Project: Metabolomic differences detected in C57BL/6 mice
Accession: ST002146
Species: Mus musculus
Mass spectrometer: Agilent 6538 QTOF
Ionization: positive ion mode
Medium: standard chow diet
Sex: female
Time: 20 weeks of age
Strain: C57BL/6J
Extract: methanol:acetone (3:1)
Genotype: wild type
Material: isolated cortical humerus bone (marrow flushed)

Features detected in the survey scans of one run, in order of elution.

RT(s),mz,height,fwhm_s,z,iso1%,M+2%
305,399.006,4.5e3,11,-,-,-
305,126.124,4.1e3,23,-,-,-
305,233.146,3.9e3,12,-,-,-
305,216.156,3.4e3,11,-,-,-
305,432.390,2.9e3,12,-,-,-
305,220.090,2.1e3,7,-,-,-
305,541.340,2.0e3,5,-,-,-
305,857.503,1.7e3,19,-,-,-
305,771.507,1.5e3,11,-,-,-
305,344.248,1.5e3,12,-,-,-
307,245.950,8.4e3,12,-,-,-
307,142.082,7.7e3,20,-,-,-
307,347.287,4.7e3,10,-,-,-
307,156.100,4.5e3,11,-,-,-
307,392.943,3.1e3,11,-,-,-
307,408.390,3.1e3,12,-,-,-
307,832.501,2.9e3,26,-,-,-
307,171.182,2.7e3,25,-,-,-
307,445.197,2.6e3,5,-,-,-
307,110.067,2.5e3,27,-,-,-
307,168.111,2.5e3,12,-,-,-
307,616.174,2.5e3,18,-,-,-
307,880.498,2.4e3,29,1,78,-
307,599.386,2.3e3,12,-,-,-
307,806.497,2.1e3,11,-,-,-
307,546.002,1.9e3,7,-,-,-
307,164.139,1.8e3,45,-,-,-
307,300.199,1.7e3,15,-,-,-
307,271.960,1.5e3,19,-,-,-
308,485.351,1.1e4,10,1,45,-
308,126.019,8.4e3,25,-,-,-
308,174.143,8.1e3,11,-,-,-
308,444.199,6.8e3,8,-,-,-
308,376.970,6.3e3,12,-,-,-
308,360.998,5.8e3,11,-,-,-
308,420.989,5.0e3,15,-,-,-
308,367.190,4.2e3,8,-,-,-
308,405.017,4.2e3,11,-,-,-
308,417.237,4.1e3,10,-,-,-
308,371.011,3.6e3,12,-,-,-
